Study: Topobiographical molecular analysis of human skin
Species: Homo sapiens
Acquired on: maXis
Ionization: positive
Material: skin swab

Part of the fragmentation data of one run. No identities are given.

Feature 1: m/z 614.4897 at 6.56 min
614.484, 999 / 597.450, 291 / 598.459, 258 / 243.153, 171 / 177.112, 125 / 388.724, 125 / 533.343, 117 / 188.099, 112 / 325.702, 108 / 464.311, 108 / 612.454, 108 / 141.008, 104 / 437.331, 104 / 183.212, 100 / 371.223, 100 / 407.703, 96 / 415.258, 96 / 582.377, 96 / 233.069, 92 / 344.144, 92 / 522.042, 92 / 91.051, 87

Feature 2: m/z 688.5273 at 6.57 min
688.519, 999 / 177.110, 134 / 671.493, 124 / 672.494, 109 / 309.191, 97 / 133.086, 83 / 257.248, 70 / 258.146, 62 / 178.121, 56 / 271.272, 56 / 317.714, 56 / 674.516, 56 / 525.286, 50 / 525.823, 47 / 215.227, 45 / 221.136, 45 / 255.167, 45 / 359.247, 45 / 301.265, 43 / 117.090, 41 / 222.192, 41 / 281.247, 41

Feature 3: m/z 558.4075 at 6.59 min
558.400, 999 / 556.440, 230 / 549.890, 175 / 550.384, 175 / 539.426, 172 / 550.887, 142 / 133.085, 115 / 124.081, 108 / 528.885, 84 / 241.116, 81 / 472.309, 81 / 386.806, 78 / 544.761, 78 / 325.146, 74 / 377.199, 74 / 494.443, 74 / 495.779, 74 / 552.356, 74 / 358.204, 71 / 223.097, 67 / 372.208, 67 / 543.360, 67

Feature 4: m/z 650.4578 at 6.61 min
650.456, 999 / 337.102, 516 / 341.229, 198 / 648.426, 192 / 648.934, 187 / 338.121, 159 / 102.067, 137 / 180.141, 137 / 191.149, 137 / 646.951, 137 / 486.233, 132 / 590.688, 126 / 613.326, 126 / 621.254, 126 / 234.162, 121 / 365.141, 121 / 505.732, 121 / 334.258, 115 / 378.150, 115 / 113.973, 110 / 273.838, 110 / 281.187, 110

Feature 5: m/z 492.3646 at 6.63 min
492.361, 999 / 483.851, 665 / 484.351, 263 / 486.327, 255 / 484.846, 199 / 133.084, 173 / 177.109, 173 / 393.255, 154 / 392.749, 146 / 395.224, 143 / 486.830, 128 / 287.196, 113 / 188.096, 109 / 180.026, 101 / 327.198, 101 / 463.848, 94 / 487.333, 94 / 373.790, 90 / 484.782, 90 / 489.310, 90 / 490.121, 90 / 210.113, 86

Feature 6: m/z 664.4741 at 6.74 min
664.468, 999 / 365.132, 217 / 661.519, 129 / 366.132, 121 / 325.197, 118 / 660.508, 90 / 234.144, 84 / 283.258, 84 / 419.151, 65 / 342.758, 62 / 405.141, 62 / 338.260, 59 / 133.102, 56 / 141.114, 53 / 327.232, 53 / 354.230, 53 / 463.300, 53 / 469.332, 53 / 631.134, 53 / 634.701, 53 / 326.199, 51 / 648.407, 48

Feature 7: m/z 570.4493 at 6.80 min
570.457, 999 / 553.430, 841 / 554.430, 279 / 371.224, 211 / 271.265, 166 / 372.226, 115 / 555.432, 104 / 385.174, 98 / 222.136, 93 / 309.193, 90 / 221.137, 84 / 263.934, 65 / 105.068, 62 / 133.086, 62 / 191.176, 62 / 311.248, 59 / 324.924, 59 / 344.188, 59 / 434.202, 59 / 113.128, 56 / 117.089, 56 / 315.285, 56

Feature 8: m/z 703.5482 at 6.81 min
703.541, 999 / 685.510, 335 / 686.505, 174 / 365.133, 169 / 271.264, 127 / 221.137, 114 / 687.519, 97 / 265.166, 84 / 503.305, 80 / 105.035, 60 / 315.306, 60 / 128.149, 57 / 134.093, 57 / 227.139, 57 / 316.296, 57 / 498.284, 57 / 175.088, 55 / 194.844, 55 / 205.140, 55 / 227.244, 55 / 287.153, 55 / 488.291, 55

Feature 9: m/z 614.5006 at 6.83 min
597.453, 999 / 415.251, 288 / 177.109, 254 / 271.257, 232 / 221.140, 224 / 416.251, 198 / 598.461, 181 / 327.200, 129 / 316.299, 125 / 133.085, 112 / 403.347, 112 / 337.103, 108 / 169.054, 103 / 197.023, 103 / 117.090, 95 / 161.092, 95 / 183.209, 95 / 574.754, 95 / 178.108, 90 / 191.066, 90 / 538.708, 90 / 131.066, 86

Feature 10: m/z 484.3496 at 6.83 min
482.405, 999 / 466.382, 305 / 465.374, 269 / 283.172, 166 / 183.209, 93 / 315.276, 93 / 133.086, 88 / 177.111, 88 / 271.263, 83 / 384.233, 78 / 319.919, 72 / 165.045, 67 / 298.179, 67 / 318.182, 67 / 481.806, 67 / 256.229, 65 / 141.112, 62 / 476.333, 60 / 320.250, 57 / 351.202, 57 / 393.249, 57 / 464.080, 57

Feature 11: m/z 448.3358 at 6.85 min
439.822, 999 / 442.302, 622 / 448.333, 618 / 442.806, 385 / 440.318, 334 / 351.194, 271 / 445.341, 190 / 133.085, 169 / 340.211, 165 / 348.722, 161 / 271.260, 157 / 254.147, 131 / 365.355, 127 / 331.175, 110 / 428.326, 110 / 129.087, 106 / 188.106, 106 / 124.079, 97 / 217.139, 97 / 348.955, 97 / 352.207, 97 / 365.271, 97

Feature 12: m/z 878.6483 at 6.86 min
878.643, 999 / 399.309, 86 / 875.557, 81 / 861.608, 72 / 225.070, 64 / 352.030, 64 / 734.756, 64 / 205.188, 62 / 862.608, 62 / 227.241, 59 / 307.175, 59 / 385.953, 59 / 388.210, 59 / 493.321, 59 / 876.209, 59 / 133.087, 57 / 262.106, 57 / 876.513, 57 / 684.341, 54 / 129.066, 52 / 203.177, 52 / 876.015, 52

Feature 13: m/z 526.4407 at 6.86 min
509.402, 999 / 327.199, 459 / 510.404, 312 / 133.085, 300 / 177.109, 182 / 328.203, 161 / 183.208, 107 / 283.175, 76 / 221.137, 66 / 511.402, 61 / 316.288, 59 / 399.308, 55 / 366.679, 54 / 465.371, 54 / 315.286, 48 / 155.098, 47 / 216.109, 47 / 309.187, 47 / 228.246, 42 / 271.262, 42 / 327.149, 42 / 329.198, 42

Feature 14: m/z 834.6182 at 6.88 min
834.611, 999 / 817.589, 77 / 818.598, 63 / 832.010, 59 / 482.299, 52 / 391.189, 50 / 510.224, 45 / 222.145, 41 / 283.264, 41 / 333.114, 41 / 831.508, 41 / 211.152, 39 / 221.135, 39 / 297.208, 39 / 441.340, 39 / 703.937, 38 / 827.031, 38 / 265.153, 36 / 291.210, 36 / 578.865, 36 / 820.948, 36 / 149.054, 34

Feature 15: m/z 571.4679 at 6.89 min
553.432, 999 / 571.461, 537 / 371.229, 327 / 177.112, 227 / 373.232, 183 / 554.428, 175 / 168.106, 113 / 221.131, 113 / 232.122, 105 / 353.217, 105 / 195.119, 96 / 365.279, 96 / 371.281, 96 / 309.196, 92 / 495.226, 92 / 183.210, 87 / 309.278, 87 / 455.260, 87 / 487.369, 87 / 537.490, 87 / 283.168, 83 / 481.287, 83

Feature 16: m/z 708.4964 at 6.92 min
708.491, 999 / 365.132, 335 / 366.142, 218 / 309.278, 202 / 705.527, 154 / 177.115, 143 / 239.920, 138 / 369.173, 138 / 243.168, 133 / 272.261, 122 / 450.222, 122 / 525.254, 117 / 665.731, 117 / 268.117, 112 / 289.215, 112 / 664.767, 112 / 687.503, 112 / 367.140, 106 / 555.252, 106 / 654.412, 106 / 241.107, 101 / 706.543, 74

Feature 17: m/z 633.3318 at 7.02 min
630.235, 999 / 622.937, 861 / 133.084, 652 / 631.234, 541 / 631.452, 472 / 232.134, 444 / 524.829, 375 / 131.071, 347 / 199.116, 347 / 265.099, 347 / 237.147, 333 / 329.257, 333 / 553.384, 333 / 243.031, 319 / 254.143, 319 / 626.299, 319 / 142.939, 305 / 177.116, 305 / 197.227, 305 / 321.118, 305 / 333.251, 305 / 571.094, 305

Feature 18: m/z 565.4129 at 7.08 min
565.408, 999 / 556.897, 342 / 557.400, 292 / 285.282, 103 / 557.909, 95 / 559.369, 89 / 133.085, 87 / 265.169, 84 / 146.089, 82 / 224.883, 74 / 222.136, 68 / 298.735, 63 / 331.177, 60 / 368.085, 60 / 492.283, 60 / 511.196, 60 / 333.190, 58 / 394.318, 58 / 511.286, 58 / 514.388, 58 / 514.869, 58 / 527.388, 58

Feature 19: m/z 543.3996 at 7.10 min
543.394, 999 / 534.879, 587 / 535.383, 290 / 535.881, 178 / 537.359, 131 / 492.369, 125 / 494.841, 115 / 537.865, 115 / 509.997, 112 / 133.083, 106 / 337.097, 103 / 111.075, 97 / 437.773, 91 / 437.260, 81 / 541.344, 81 / 233.174, 72 / 254.143, 72 / 328.766, 72 / 538.348, 72 / 177.113, 69 / 305.748, 69 / 365.133, 69

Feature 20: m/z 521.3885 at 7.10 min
521.382, 999 / 512.870, 706 / 513.373, 432 / 515.343, 351 / 133.085, 271 / 472.819, 150 / 513.872, 117 / 470.358, 113 / 509.431, 91 / 318.707, 88 / 462.718, 88 / 233.086, 84 / 298.175, 84 / 321.353, 84 / 333.199, 84 / 431.727, 84 / 177.111, 80 / 339.710, 77 / 359.206, 77 / 406.271, 77 / 473.319, 77 / 415.259, 73

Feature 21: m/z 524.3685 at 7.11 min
521.384, 999 / 512.871, 566 / 513.373, 454 / 521.883, 324 / 513.871, 253 / 515.355, 211 / 475.807, 162 / 522.383, 155 / 134.086, 141 / 515.843, 130 / 404.789, 113 / 265.152, 106 / 261.134, 102 / 333.187, 91 / 165.129, 84 / 406.215, 84 / 475.306, 84 / 501.301, 84 / 133.084, 81 / 371.733, 81 / 521.242, 81 / 504.360, 77

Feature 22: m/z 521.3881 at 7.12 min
521.384, 999 / 512.871, 372 / 513.368, 289 / 133.083, 155 / 513.864, 155 / 515.346, 150 / 177.115, 146 / 513.966, 134 / 289.157, 117 / 441.157, 117 / 305.741, 113 / 333.190, 109 / 324.842, 105 / 392.748, 105 / 134.097, 100 / 406.223, 100 / 472.811, 100 / 474.334, 100 / 221.132, 92 / 393.789, 92 / 417.736, 92 / 475.304, 92

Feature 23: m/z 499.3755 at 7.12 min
499.371, 999 / 490.857, 810 / 491.362, 545 / 491.858, 357 / 493.331, 253 / 493.833, 197 / 102.065, 136 / 221.138, 136 / 494.341, 103 / 482.845, 97 / 421.193, 91 / 124.077, 88 / 450.819, 88 / 451.318, 82 / 333.179, 80 / 276.151, 77 / 371.790, 74 / 136.124, 71 / 162.187, 71 / 295.694, 71 / 441.284, 71 / 453.288, 71

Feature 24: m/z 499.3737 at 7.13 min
499.372, 999 / 491.355, 516 / 490.857, 451 / 493.330, 287 / 492.357, 140 / 491.862, 132 / 493.836, 115 / 133.085, 97 / 392.746, 92 / 497.135, 80 / 491.309, 72 / 497.371, 72 / 155.098, 70 / 384.744, 67 / 421.246, 67 / 125.131, 65 / 393.236, 62 / 195.064, 60 / 449.670, 60 / 493.401, 60 / 144.077, 57 / 162.988, 57

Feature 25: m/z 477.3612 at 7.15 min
468.845, 999 / 471.323, 829 / 477.358, 776 / 469.345, 664 / 471.822, 350 / 469.847, 159 / 371.791, 141 / 285.277, 138 / 177.108, 135 / 472.327, 132 / 371.230, 129 / 373.215, 129 / 373.714, 126 / 377.212, 123 / 404.272, 118 / 421.199, 112 / 334.189, 100 / 460.325, 97 / 359.202, 94 / 439.217, 94 / 144.076, 91 / 439.165, 91

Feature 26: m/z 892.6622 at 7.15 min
892.660, 999 / 875.650, 111 / 496.794, 54 / 398.268, 52 / 300.008, 46 / 161.112, 44 / 404.102, 44 / 563.910, 42 / 133.082, 40 / 498.359, 40 / 499.376, 40 / 177.112, 38 / 312.305, 38 / 771.529, 38 / 427.191, 36 / 618.384, 28

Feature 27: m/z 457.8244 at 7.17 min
457.820, 999 / 446.834, 615 / 449.306, 589 / 455.346, 364 / 447.334, 339 / 340.206, 330 / 447.832, 326 / 348.717, 280 / 449.811, 268 / 351.197, 259 / 450.317, 255 / 221.136, 234 / 362.211, 167 / 254.142, 146 / 455.837, 130 / 309.205, 125 / 424.828, 117 / 182.110, 113 / 252.166, 113 / 212.129, 109 / 220.941, 100 / 227.136, 100

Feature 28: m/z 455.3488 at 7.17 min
446.831, 999 / 455.345, 755 / 449.307, 559 / 447.331, 369 / 447.835, 274 / 449.807, 249 / 133.083, 228 / 177.110, 182 / 352.254, 166 / 438.321, 116 / 291.186, 100 / 393.781, 100 / 450.305, 100 / 102.067, 95 / 118.093, 95 / 421.335, 95 / 109.102, 91 / 175.015, 91 / 315.207, 91 / 329.329, 91 / 330.235, 91 / 340.212, 91

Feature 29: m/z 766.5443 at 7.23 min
766.536, 999 / 762.579, 200 / 763.593, 124 / 750.071, 94 / 177.112, 74 / 337.829, 74 / 332.845, 70 / 385.821, 70 / 134.093, 67 / 642.433, 67 / 285.272, 63 / 334.894, 63 / 337.106, 63 / 647.624, 63 / 764.509, 63 / 745.567, 60

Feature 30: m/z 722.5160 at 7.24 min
722.511, 999 / 718.594, 155 / 718.552, 117 / 719.559, 110 / 720.555, 93 / 361.243, 82 / 701.519, 82 / 195.153, 76 / 321.275, 72 / 160.132, 69 / 555.301, 69 / 99.051, 65 / 175.133, 65 / 381.106, 65 / 398.248, 65 / 719.424, 65

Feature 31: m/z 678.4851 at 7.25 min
678.481, 999 / 365.139, 445 / 337.106, 286 / 99.055, 235 / 233.004, 191 / 329.212, 172 / 658.538, 159 / 175.120, 146 / 215.160, 146 / 295.189, 140 / 481.256, 140 / 112.959, 134 / 405.337, 134 / 466.214, 134 / 551.757, 134 / 676.308, 134 / 119.085, 127 / 369.314, 127 / 511.252, 127 / 160.124, 121 / 311.293, 121 / 366.136, 121

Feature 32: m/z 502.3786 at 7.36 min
502.374, 999 / 499.385, 250 / 148.122, 223 / 479.165, 205 / 364.360, 196 / 483.803, 196 / 183.134, 178 / 211.163, 178 / 156.010, 170 / 231.938, 170 / 366.132, 152

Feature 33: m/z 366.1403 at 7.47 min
366.138, 999 / 243.102, 363 / 290.064, 170 / 133.079, 163 / 278.881, 148 / 151.095, 126 / 364.231, 111

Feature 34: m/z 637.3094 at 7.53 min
637.304, 999 / 337.021, 265 / 581.244, 222 / 393.085, 101 / 147.115, 88 / 239.048, 86 / 394.099, 66 / 141.067, 58 / 146.977, 51 / 582.236, 51 / 470.057, 49 / 254.127, 47 / 449.830, 47 / 604.403, 47 / 210.113, 45 / 225.062, 43 / 133.102, 41 / 251.109, 41 / 295.155, 41 / 382.781, 41 / 407.306, 41 / 151.015, 39

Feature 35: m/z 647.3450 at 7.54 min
647.342, 999 / 527.390, 289 / 528.389, 165 / 265.099, 132 / 365.131, 104 / 382.894, 96 / 239.085, 92 / 425.299, 92 / 199.094, 88 / 256.188, 88 / 169.121, 84 / 279.230, 84 / 391.279, 84 / 523.388, 84 / 219.027, 80 / 131.009, 76 / 142.936, 76 / 276.024, 76 / 325.240, 76 / 287.142, 72 / 337.099, 68 / 543.377, 64

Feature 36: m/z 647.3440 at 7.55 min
647.341, 999 / 528.396, 311 / 337.104, 174 / 479.328, 86 / 215.143, 78 / 527.394, 75 / 245.171, 72 / 308.864, 72 / 335.243, 70 / 258.005, 67 / 340.183, 64 / 603.396, 64 / 472.266, 62 / 215.181, 59 / 257.070, 59 / 559.311, 59 / 373.329, 56 / 467.366, 56 / 561.401, 56 / 589.896, 56 / 177.104, 54 / 234.150, 54

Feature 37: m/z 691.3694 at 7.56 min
691.366, 999 / 572.410, 182 / 571.418, 161 / 221.132, 95 / 591.432, 91 / 90.975, 88 / 375.237, 84 / 687.539, 84 / 223.145, 81 / 283.104, 77 / 287.045, 77 / 504.878, 77 / 125.097, 74 / 347.251, 74 / 430.931, 70 / 524.384, 70 / 688.363, 70 / 310.305, 67 / 480.319, 67 / 603.313, 67 / 672.473, 67 / 688.547, 60

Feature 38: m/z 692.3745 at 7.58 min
692.368, 999 / 571.416, 480 / 572.417, 242 / 239.087, 218 / 611.461, 178 / 689.495, 178 / 249.128, 168 / 587.415, 138 / 689.568, 138 / 363.321, 133 / 141.114, 124 / 644.713, 124 / 687.180, 124 / 320.264, 119 / 265.127, 109 / 689.998, 109 / 117.089, 104 / 241.206, 104 / 527.379, 104 / 488.300, 99 / 221.077, 94 / 237.068, 94

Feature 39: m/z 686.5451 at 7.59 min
686.540, 999 / 589.424, 539 / 669.514, 231 / 590.426, 184 / 309.189, 181 / 670.507, 158 / 117.089, 148 / 189.044, 131 / 571.423, 121 / 671.528, 97 / 299.296, 90 / 366.215, 90 / 168.104, 87 / 314.226, 87 / 173.137, 84 / 365.127, 84 / 124.079, 77 / 175.130, 77 / 353.204, 77 / 680.125, 77 / 157.090, 74 / 165.045, 74

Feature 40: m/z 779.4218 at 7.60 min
779.421, 999 / 659.464, 168 / 679.495, 145 / 660.470, 131 / 699.525, 131 / 678.478, 108 / 705.631, 81 / 186.122, 77 / 131.012, 74 / 252.137, 74 / 501.369, 71 / 549.453, 71 / 117.087, 67 / 414.309, 67 / 545.016, 67 / 584.635, 67 / 680.467, 67 / 279.141, 64 / 372.915, 64 / 513.294, 64 / 557.400, 64 / 622.871, 64

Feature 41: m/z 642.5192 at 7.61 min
642.514, 999 / 625.490, 275 / 177.112, 250 / 626.495, 192 / 121.105, 105 / 157.107, 90 / 133.086, 83 / 134.086, 83 / 212.251, 83 / 365.142, 83 / 561.453, 83 / 340.257, 80 / 517.138, 80 / 211.237, 76 / 344.331, 76 / 351.698, 76 / 343.318, 72 / 507.441, 72 / 175.095, 69 / 284.108, 69 / 288.924, 69 / 311.269, 69

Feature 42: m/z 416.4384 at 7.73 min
414.429, 999 / 396.420, 523 / 397.422, 275 / 339.289, 69 / 366.409, 55 / 379.402, 50 / 356.254, 38 / 177.112, 37 / 309.279, 35 / 109.102, 34 / 318.299, 34 / 352.821, 34 / 398.419, 34 / 177.088, 30 / 396.318, 30 / 141.169, 28 / 317.310, 25 / 361.374, 25 / 378.416, 25 / 399.430, 24

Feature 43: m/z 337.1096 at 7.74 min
153.018, 999 / 240.246, 999 / 335.184, 958

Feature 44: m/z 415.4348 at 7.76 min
396.416, 999 / 415.433, 655 / 397.422, 380 / 398.430, 144 / 141.112, 128 / 352.388, 98 / 339.296, 79 / 188.899, 75 / 165.930, 72 / 378.404, 72 / 141.095, 69 / 367.411, 43 / 379.413, 43

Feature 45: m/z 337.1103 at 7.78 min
301.222, 999 / 335.120, 869 / 335.218, 825 / 335.179, 608

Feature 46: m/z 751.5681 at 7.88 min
751.573, 999 / 749.534, 533 / 115.110, 214 / 743.566, 120 / 747.586, 105 / 269.725, 90 / 744.387, 90 / 175.131, 83 / 257.221, 83 / 309.186, 83 / 522.315, 83 / 247.071, 79 / 274.204, 79 / 305.947, 79 / 638.133, 79 / 651.958, 79 / 749.351, 79 / 208.138, 75 / 412.156, 75 / 599.336, 75 / 714.480, 75 / 174.164, 71

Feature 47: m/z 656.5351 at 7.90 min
656.531, 999 / 639.507, 352 / 640.508, 241 / 133.083, 165 / 177.111, 119 / 415.255, 119 / 641.526, 83 / 309.191, 75 / 313.307, 73 / 186.119, 68 / 353.229, 68 / 227.200, 58 / 358.337, 56 / 419.319, 56 / 200.863, 53 / 231.151, 53 / 417.281, 53 / 129.985, 51 / 273.158, 51 / 485.262, 49 / 169.198, 46 / 226.272, 46

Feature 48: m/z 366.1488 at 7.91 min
243.097, 999 / 113.056, 456 / 107.967, 368

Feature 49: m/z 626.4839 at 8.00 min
626.481, 999 / 609.467, 101 / 371.227, 97 / 204.147, 87 / 541.228, 87 / 161.085, 80 / 285.132, 80 / 161.060, 77 / 287.173, 77 / 310.187, 77 / 544.116, 77 / 582.471, 77 / 141.112, 73 / 299.291, 73 / 337.093, 73 / 356.067, 73 / 385.782, 73 / 461.279, 73 / 203.149, 70 / 303.299, 70 / 309.191, 70 / 333.822, 70

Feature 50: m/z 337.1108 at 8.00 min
335.182, 999

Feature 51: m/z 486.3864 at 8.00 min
486.383, 999 / 405.358, 720 / 133.089, 201 / 466.374, 178 / 176.937, 170 / 184.042, 170 / 124.984, 163 / 151.093, 163 / 195.121, 155 / 310.327, 155 / 407.378, 155 / 466.464, 155 / 177.115, 147 / 406.364, 147

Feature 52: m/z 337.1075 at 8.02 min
337.103, 999 / 137.135, 65 / 306.893, 65 / 200.893, 60 / 107.964, 50 / 197.096, 50

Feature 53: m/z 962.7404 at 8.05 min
962.737, 999 / 173.152, 75 / 231.195, 64 / 115.109, 60 / 946.677, 54 / 253.209, 49 / 233.173, 47 / 233.205, 45 / 945.718, 45 / 946.720, 40 / 200.874, 35 / 175.131, 33 / 248.022, 33 / 289.228, 33 / 678.949, 33 / 920.128, 33 / 174.154, 32 / 434.824, 32 / 471.930, 32 / 505.227, 32 / 590.264, 32 / 960.802, 32

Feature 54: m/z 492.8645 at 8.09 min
492.861, 999 / 484.349, 892 / 482.366, 575 / 481.866, 559 / 173.151, 523 / 490.384, 333 / 214.154, 254 / 484.848, 238 / 485.354, 238 / 117.090, 206 / 231.194, 178 / 490.892, 155 / 233.170, 151 / 301.211, 143 / 289.239, 139 / 487.307, 131 / 270.211, 127 / 389.280, 115 / 174.157, 107 / 232.181, 103 / 233.193, 103 / 272.195, 103

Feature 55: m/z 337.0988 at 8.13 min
337.103, 999 / 253.442, 56 / 291.593, 47 / 173.079, 45 / 195.136, 45

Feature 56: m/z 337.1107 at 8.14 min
321.161, 999 / 254.850, 904 / 335.218, 904

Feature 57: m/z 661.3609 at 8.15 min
661.360, 999 / 541.403, 218 / 542.411, 185 / 621.392, 137 / 195.057, 125 / 582.487, 105 / 395.839, 93 / 178.044, 85 / 276.159, 85 / 358.919, 85 / 109.100, 81 / 317.204, 81 / 573.710, 81 / 243.121, 77 / 319.261, 77 / 514.884, 77 / 239.087, 68 / 659.607, 68 / 538.453, 60 / 265.107, 56 / 557.399, 52

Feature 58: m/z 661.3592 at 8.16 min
661.354, 999 / 541.407, 204 / 582.427, 100 / 240.083, 94 / 142.939, 82 / 229.157, 79 / 616.931, 79 / 195.055, 73 / 288.840, 73 / 205.137, 70 / 337.108, 70 / 237.068, 67 / 424.422, 67 / 507.414, 67 / 599.389, 67 / 121.100, 61 / 134.035, 61 / 281.010, 61 / 399.229, 61 / 581.391, 61 / 617.479, 61 / 630.940, 61

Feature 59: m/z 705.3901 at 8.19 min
705.386, 999 / 585.438, 171 / 365.134, 144 / 586.436, 92 / 327.154, 74 / 366.141, 74 / 604.443, 74 / 309.120, 69 / 541.405, 69 / 625.417, 67 / 563.528, 64 / 115.077, 62 / 153.101, 62 / 703.181, 57 / 243.099, 52 / 329.156, 52 / 469.893, 52 / 107.963, 50 / 237.062, 50 / 582.496, 50 / 585.370, 50 / 605.441, 50

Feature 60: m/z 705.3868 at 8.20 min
705.384, 999 / 585.432, 264 / 365.136, 241 / 586.443, 92 / 265.101, 74 / 625.491, 64 / 283.111, 58 / 195.059, 57 / 626.506, 57 / 405.297, 53 / 601.428, 51 / 328.150, 48 / 605.435, 46 / 399.912, 44 / 277.048, 42 / 372.972, 42 / 490.816, 42 / 618.324, 42 / 620.412, 42 / 239.085, 41 / 327.125, 41 / 327.740, 41

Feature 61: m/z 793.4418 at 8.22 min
793.436, 999 / 673.485, 500 / 674.489, 134 / 670.549, 124 / 693.493, 103 / 694.524, 93 / 692.492, 78 / 791.579, 73 / 446.947, 61 / 457.797, 61 / 705.385, 61 / 121.103, 58 / 692.585, 58 / 107.009, 55 / 262.924, 55 / 585.467, 55 / 706.389, 55 / 151.032, 53 / 175.131, 53 / 265.170, 53 / 188.146, 50 / 442.870, 50

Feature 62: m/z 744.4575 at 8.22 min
647.470, 999 / 648.475, 248 / 629.463, 148 / 133.082, 86 / 115.110, 84 / 173.152, 84 / 231.189, 66 / 270.228, 60 / 331.762, 60 / 543.449, 60 / 309.134, 58 / 214.159, 55 / 237.135, 55 / 308.253, 55 / 573.407, 55 / 269.711, 51 / 283.251, 47 / 322.292, 47 / 381.751, 47 / 385.025, 47 / 212.138, 44 / 233.075, 44

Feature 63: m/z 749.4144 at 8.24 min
749.409, 999 / 629.461, 218 / 115.110, 151 / 630.462, 142 / 231.193, 129 / 269.715, 97 / 233.170, 91 / 743.065, 88 / 173.151, 82 / 743.555, 82 / 731.512, 80 / 631.463, 76 / 214.151, 73 / 175.136, 63 / 648.482, 63 / 649.476, 58 / 585.442, 56 / 214.179, 52 / 431.261, 52 / 745.571, 52 / 185.136, 50 / 298.729, 50
